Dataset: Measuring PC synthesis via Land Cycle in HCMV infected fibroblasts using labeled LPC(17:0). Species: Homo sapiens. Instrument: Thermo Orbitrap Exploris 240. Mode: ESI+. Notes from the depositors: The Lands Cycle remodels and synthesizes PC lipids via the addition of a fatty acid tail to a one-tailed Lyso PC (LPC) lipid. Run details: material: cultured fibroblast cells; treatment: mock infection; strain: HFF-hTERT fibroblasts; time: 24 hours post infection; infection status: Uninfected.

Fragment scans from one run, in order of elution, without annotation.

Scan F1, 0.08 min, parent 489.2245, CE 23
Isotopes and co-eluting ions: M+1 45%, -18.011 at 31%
- High: 489.2247
- Mid: 101.0114,124.0604,196.0416,286.2365,327.8127,421.1254

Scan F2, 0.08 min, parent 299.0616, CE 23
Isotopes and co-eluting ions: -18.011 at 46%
- High: 72.0813,104.8588,299.0623

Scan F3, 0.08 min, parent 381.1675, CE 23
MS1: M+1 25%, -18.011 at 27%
- High: 381.1673
- Mid: 85.8819,161.1413,214.9506,220.0722

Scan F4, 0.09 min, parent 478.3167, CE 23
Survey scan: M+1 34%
- High: 51.1497,60.0184,67.4570,76.8479,83.0443,90.7195,102.7351,174.3806,176.8856,473.5910

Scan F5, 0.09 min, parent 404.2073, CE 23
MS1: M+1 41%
- High: 94.1229,143.8502,144.1739,380.7464,398.7348

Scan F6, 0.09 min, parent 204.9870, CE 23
- High: 204.9871
- Mid: 49.9625,88.9781,94.0518

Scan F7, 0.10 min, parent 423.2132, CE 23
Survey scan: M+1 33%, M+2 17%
- High: 423.2139
- Mid: 80.8702,172.0034,301.2232,364.2964,413.0077

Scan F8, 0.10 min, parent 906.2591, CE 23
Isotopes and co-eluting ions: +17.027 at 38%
- High: 121.8687,127.0989,281.9219,355.0702,359.0276,411.3213,429.0894,542.1716,658.2438,688.2153

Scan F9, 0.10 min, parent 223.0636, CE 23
- High: 223.0638
- Mid: 55.7148,59.2843,94.1406,105.4955,107.2793,119.8075,123.8863

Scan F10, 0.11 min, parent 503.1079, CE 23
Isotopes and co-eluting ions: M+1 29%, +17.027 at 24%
- High: 55.9889,56.8991,167.0555,178.8411,281.0508,299.0617,359.0286,415.0384

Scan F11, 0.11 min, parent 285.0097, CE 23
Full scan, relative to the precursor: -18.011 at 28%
- High: 54.0122,85.0841,245.2090

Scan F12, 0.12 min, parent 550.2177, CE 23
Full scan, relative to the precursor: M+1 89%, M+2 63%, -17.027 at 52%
- High: 93.8789,111.4627,112.7854,373.1305,430.8856

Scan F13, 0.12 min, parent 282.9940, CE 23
- High: 59.0476,227.1919

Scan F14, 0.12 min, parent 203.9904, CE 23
- High: 203.9906
- Mid: 54.7440,95.8508,117.2279

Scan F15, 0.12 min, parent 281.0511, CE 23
- High: 71.0704,183.0934,183.2170,213.2188,271.0233,281.0521

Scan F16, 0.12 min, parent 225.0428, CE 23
- High: 109.0914,194.0884,225.0430

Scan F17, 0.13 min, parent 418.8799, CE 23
- High: 65.1107,73.6224,89.4536,105.2514,122.7266,145.7528,193.5428,248.8537,253.8084,382.4069

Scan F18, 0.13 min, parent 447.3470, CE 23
- High: 68.0555,130.9759,220.2242,360.1311

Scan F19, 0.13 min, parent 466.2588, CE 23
- High: 72.9406,88.9782,191.8082,218.2310

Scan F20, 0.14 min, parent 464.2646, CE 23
- High: 64.9465,77.0328,381.8279,434.1682

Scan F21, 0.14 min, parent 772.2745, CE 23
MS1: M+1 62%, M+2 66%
- High: 189.6127,216.1967,372.8058,491.2365

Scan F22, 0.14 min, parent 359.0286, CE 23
- High: 53.5051,58.6496,92.7705,101.5007,203.5372,239.0651

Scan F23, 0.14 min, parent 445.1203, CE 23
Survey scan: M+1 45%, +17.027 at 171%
- High: 243.2379,311.7359,359.0292
- Mid: 340.8840,357.8962

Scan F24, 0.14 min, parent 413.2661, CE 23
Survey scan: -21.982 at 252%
- High: 413.2668
- Mid: 65.6429,72.4877,79.0353,79.7867,150.2589,319.4121

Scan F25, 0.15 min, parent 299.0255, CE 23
- High: 61.4276,67.3788,68.4788,68.9803,100.0209,112.7676,163.2211,208.3955,291.4047

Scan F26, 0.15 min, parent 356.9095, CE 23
- High: 73.0468,91.0575,120.0427,285.0094,287.0071

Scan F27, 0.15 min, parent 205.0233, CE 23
- High: 205.0234
- Mid: 88.9782

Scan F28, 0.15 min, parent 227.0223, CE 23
- High: 63.4523,65.1734,81.9681,167.8694,220.5934

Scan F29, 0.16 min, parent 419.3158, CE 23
- High: 59.7505,64.3547,83.7967,88.9777,174.7654,175.3968,218.2357,258.6174,272.6928

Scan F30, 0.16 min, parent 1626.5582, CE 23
- High: 167.7997,168.8066,175.7882,191.9791,258.5614,325.0221,360.8494,496.5262,683.6397,1429.1986

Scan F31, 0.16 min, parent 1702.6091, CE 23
- High: 152.2738,334.7524,339.0573,383.6790,462.6264,630.8599,719.9897,1326.2942

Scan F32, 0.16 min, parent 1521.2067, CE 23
- High: 315.4457,477.6041,498.8987,649.6548,656.8949,1361.5294

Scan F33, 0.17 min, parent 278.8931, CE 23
- High: 52.7566,55.5447,59.2389,106.4899,145.5264,170.7148,226.3140

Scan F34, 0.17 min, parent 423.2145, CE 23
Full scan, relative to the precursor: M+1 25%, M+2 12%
- High: 54.9167,57.0796,91.9456,115.9025,314.2560,416.7151

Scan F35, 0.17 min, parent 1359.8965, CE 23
- High: 179.9071,218.7969,369.0111,433.7004

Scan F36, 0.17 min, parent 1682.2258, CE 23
- High: 183.6977,217.5026,368.4489,436.8711,1170.6791,1205.2740,1314.4425,1508.3883

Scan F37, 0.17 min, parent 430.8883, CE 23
- High: 65.8977,94.0975,178.8825,207.0035,226.9944,240.1783,292.8577,360.0285,361.0266
- Mid: 275.9067

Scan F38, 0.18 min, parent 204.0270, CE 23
- High: 204.0265
- Mid: 116.9479,146.9552

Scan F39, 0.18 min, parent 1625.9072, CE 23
- High: 186.3786,187.0988,190.5880,196.4827,202.0886,330.3396,643.5648,722.0256,780.6006,1363.9807

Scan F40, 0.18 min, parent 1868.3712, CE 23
- High: 151.2533,155.0363,191.2996,228.8032,241.9676,411.3418,829.4243,984.4772,1497.4922,1768.7538

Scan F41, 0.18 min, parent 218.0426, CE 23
- High: 51.1171,51.2901,60.1224,79.1952,86.4393,89.6648,102.9058,123.6180,204.5584,218.0423

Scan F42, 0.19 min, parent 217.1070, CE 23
- High: 217.1068
- Mid: 70.0383,97.9774,110.0420,162.8278

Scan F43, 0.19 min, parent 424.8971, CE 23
- High: 62.9616,63.9715,96.9412,100.9406,183.9581,318.3010,366.4438,373.8099,395.0827,395.2733

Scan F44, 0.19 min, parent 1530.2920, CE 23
- High: 188.2271,234.5153,255.6640,546.7906,654.8657,783.6094,1210.6003

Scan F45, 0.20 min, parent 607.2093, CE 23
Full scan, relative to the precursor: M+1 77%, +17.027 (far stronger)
- High: 78.7214,112.6824,113.2627,122.2409,155.2518,162.6710,168.2691,294.7667

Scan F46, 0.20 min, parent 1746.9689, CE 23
- High: 202.0887,215.5389,218.8699,233.9843,237.4617,240.1207,626.6581,685.4012,716.5002,856.9167

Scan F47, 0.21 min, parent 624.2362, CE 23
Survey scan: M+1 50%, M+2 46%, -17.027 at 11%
- High: 77.1061,81.0706,89.9530,98.8796,109.9682,141.0566,180.8480,218.0969,274.1526

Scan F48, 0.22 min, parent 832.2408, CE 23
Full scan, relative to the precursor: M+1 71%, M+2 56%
- High: 355.0701
- Mid: 88.9782,221.0846,239.0952,281.0518,299.0616,355.0958,415.0368,429.0875,503.1060

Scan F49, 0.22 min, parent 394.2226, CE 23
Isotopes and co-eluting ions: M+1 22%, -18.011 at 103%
- High: 50.6286,51.5796,65.5334,116.2152,130.1242,295.5554,302.9827

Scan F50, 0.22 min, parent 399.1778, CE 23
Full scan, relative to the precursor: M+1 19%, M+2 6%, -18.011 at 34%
- High: 399.1774
- Low: 99.9207,163.9298,202.0899

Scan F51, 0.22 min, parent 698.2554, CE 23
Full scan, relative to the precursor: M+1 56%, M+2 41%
- High: 88.9780,137.9010,221.0841,225.0271,225.0430,295.1036,369.1224,560.7341,593.0406,648.1994

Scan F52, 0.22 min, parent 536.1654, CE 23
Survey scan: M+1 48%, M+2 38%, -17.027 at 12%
- High: 281.0513,299.0620,415.0391
- Mid: 56.9792,75.8981

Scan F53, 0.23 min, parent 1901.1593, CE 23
- High: 227.9634,370.9437,408.1718,424.2660,449.0536,470.0904,540.4734,678.1167,1094.1353,1414.4591

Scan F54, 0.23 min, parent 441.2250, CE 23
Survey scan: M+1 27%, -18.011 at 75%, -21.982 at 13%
- High: 441.2244
- Low: 168.0889,183.1895,410.1483,422.2602,425.7169

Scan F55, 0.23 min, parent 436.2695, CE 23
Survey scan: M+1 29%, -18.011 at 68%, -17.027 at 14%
- High: 118.9255,156.1481,161.8060,186.0733,362.2362,415.8954

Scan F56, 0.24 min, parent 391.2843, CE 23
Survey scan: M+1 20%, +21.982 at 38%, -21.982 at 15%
- High: 50.1653,51.7938,52.1171,53.6938,136.4346,171.8957,248.5478,342.0275

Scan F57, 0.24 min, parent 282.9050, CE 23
- High: 109.9073,174.1939,227.9843,237.0194

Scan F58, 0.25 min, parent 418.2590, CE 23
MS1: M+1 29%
- High: 50.8528,57.4030,63.6221,64.9146,77.4231,94.4424,98.7286,171.5857

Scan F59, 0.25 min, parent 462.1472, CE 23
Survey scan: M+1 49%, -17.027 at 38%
- High: 52.9993,102.9194,232.1205,266.1426,269.9923,270.7371,297.7828,415.4003

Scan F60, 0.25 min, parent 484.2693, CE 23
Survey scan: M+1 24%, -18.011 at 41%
- High: 181.8317,371.1646,398.1803,484.2740

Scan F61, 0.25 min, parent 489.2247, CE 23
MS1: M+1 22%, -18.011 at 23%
- High: 489.2243
- Mid: 113.1086,308.6655,400.9844,441.7964

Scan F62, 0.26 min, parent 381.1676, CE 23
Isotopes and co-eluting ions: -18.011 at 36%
- High: 381.1673
- Mid: 101.8825,230.9399,274.1461

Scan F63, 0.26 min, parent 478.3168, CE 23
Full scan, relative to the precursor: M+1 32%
- High: 137.0687,186.1080,222.0554,333.4020

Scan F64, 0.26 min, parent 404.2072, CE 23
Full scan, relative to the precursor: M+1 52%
- High: 57.9841,68.0191,176.8197,203.0696,284.2060,293.0749

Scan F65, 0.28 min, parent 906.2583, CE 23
- High: 116.8952,221.0844,225.0429,355.0695,419.8347,429.0892,609.1262
- Mid: 158.9458,433.3167,447.7983

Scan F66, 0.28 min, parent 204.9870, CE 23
- High: 204.9869
- Mid: 88.9780,96.0607,112.0151

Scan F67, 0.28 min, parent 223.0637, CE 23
- High: 223.0638
- Mid: 70.0119,75.9765,83.0701,179.1005,218.8668

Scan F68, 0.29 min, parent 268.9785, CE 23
- High: 54.5420,55.9225,56.5254,60.0441,74.3006,80.4614,101.5757,165.7075,211.7272,213.3366

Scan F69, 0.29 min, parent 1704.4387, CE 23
- High: 195.6561,228.8237,262.3980,331.7745,353.1324,394.2677,754.8467,1061.1962,1179.8220,1556.5162

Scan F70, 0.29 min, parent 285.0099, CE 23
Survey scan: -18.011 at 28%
- High: 55.0525,98.1290,121.8336

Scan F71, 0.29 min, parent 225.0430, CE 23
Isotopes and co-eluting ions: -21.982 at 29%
- High: 225.0429
- Mid: 51.0119,57.9656,119.1429

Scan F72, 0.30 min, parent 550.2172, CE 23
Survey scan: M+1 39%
- High: 78.0383,128.9311,216.0459,221.9559,245.0870,254.9557,290.3116

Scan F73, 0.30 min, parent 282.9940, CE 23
- High: 103.0344,165.1581,189.8666

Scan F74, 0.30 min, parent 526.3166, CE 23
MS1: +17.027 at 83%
- High: 69.9893,85.9794,94.9576,157.0275,198.1371,246.0480,522.7048

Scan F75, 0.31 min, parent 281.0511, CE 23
- High: 52.9216,85.9823,281.0512

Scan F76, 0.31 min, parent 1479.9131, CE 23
- High: 179.0869,276.3227,416.9137,446.1159,557.5085,709.1887,955.2648,1022.7819,1255.1298

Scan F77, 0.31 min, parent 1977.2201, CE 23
- High: 169.3808,202.1519,342.8749,424.4549,466.0256,798.1859,914.6191,1142.2902

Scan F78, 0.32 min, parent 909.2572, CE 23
- High: 104.9691,107.9671,115.1386,298.0036,430.0965,654.1010

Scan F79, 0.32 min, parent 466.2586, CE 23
- High: 77.9382,105.8535,223.0602,361.7868,409.8848

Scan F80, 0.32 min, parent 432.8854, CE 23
- High: 53.6481,54.1420,57.0089,60.4497,82.8133,92.0387,102.6223,103.2986,274.1758

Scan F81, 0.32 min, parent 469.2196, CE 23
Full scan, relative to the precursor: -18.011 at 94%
- High: 63.0703,169.1720,188.2394,380.4017,413.0969,469.2191

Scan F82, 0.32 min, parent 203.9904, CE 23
- High: 203.9906
- Mid: 59.0564,88.9782,135.0083

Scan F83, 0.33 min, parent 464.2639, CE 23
- High: 50.0286,60.5097,69.3003,85.4723,130.2463,156.2572,267.7387,304.4572

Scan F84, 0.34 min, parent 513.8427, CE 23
- High: 72.0599,96.9767,97.8534,160.8513,167.0447,294.8597,445.3345

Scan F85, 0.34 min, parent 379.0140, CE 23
- High: 50.5412,54.4671,58.8670,74.8530,107.1313,108.7036,127.3484,262.3804,334.7701,360.6080

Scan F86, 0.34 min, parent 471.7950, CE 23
- High: 110.9599,334.0571,398.2251,435.1385

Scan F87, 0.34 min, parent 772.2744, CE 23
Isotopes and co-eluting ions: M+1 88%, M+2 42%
- High: 82.9448,103.0816,152.9619,502.4783,684.6376

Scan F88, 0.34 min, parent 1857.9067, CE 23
- High: 163.5698,262.3971,315.8723,316.5628,405.9678,412.9212,447.7944,718.7775,833.0651,1717.7622

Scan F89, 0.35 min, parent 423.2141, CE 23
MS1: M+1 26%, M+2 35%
- High: 423.2137
- Mid: 50.1391,52.7153,55.1524,64.4508,92.2057,99.5678,99.8537,345.6011,363.0651

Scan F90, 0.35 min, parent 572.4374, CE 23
- High: 68.0831,81.0626,91.0604,171.8184

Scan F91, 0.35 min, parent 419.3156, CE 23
- High: 56.4281,63.2905,68.2440,94.6588,129.1020,166.3377,171.6536,257.2959

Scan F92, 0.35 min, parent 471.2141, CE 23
- High: 471.2149
- Mid: 85.0262,148.1456,164.9826,172.8411

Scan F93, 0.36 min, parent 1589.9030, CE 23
- High: 154.5674,172.9211,174.0107,192.6120,962.8835,1281.2898,1495.5472

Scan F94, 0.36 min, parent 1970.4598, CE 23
- High: 151.8404,156.4553,275.2419,285.6165,348.0724,390.8850,585.6860,734.3192,1049.2620,1306.6951

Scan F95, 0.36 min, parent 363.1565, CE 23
- High: 363.1567
- Mid: 124.9808,163.8611,182.8398,270.7661,285.0877,299.0439,340.8155,342.0848

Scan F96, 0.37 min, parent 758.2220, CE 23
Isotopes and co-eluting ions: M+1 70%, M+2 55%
- High: 281.0514,299.0616,355.0698,359.0282,415.0367,429.0890,503.1075
- Mid: 149.0451,221.0843,239.0954

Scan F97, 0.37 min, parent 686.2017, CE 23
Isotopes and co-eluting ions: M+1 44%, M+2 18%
- High: 356.0699,358.0675,361.0258,430.0909,431.0867,432.0875
- Mid: 99.0390,307.9722,357.0690,429.0881

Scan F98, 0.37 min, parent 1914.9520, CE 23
- High: 150.5389,172.8889,228.9364,258.9613,414.9043,449.8765,499.9525,746.7420,1118.4786,1446.6433

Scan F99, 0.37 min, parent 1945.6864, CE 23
- High: 188.7817,227.4690,291.2695,422.3413,513.5314,696.6597,985.0376,1181.2106,1442.7754,1564.5946

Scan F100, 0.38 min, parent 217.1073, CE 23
- High: 217.1069
- Mid: 68.9234,112.1296
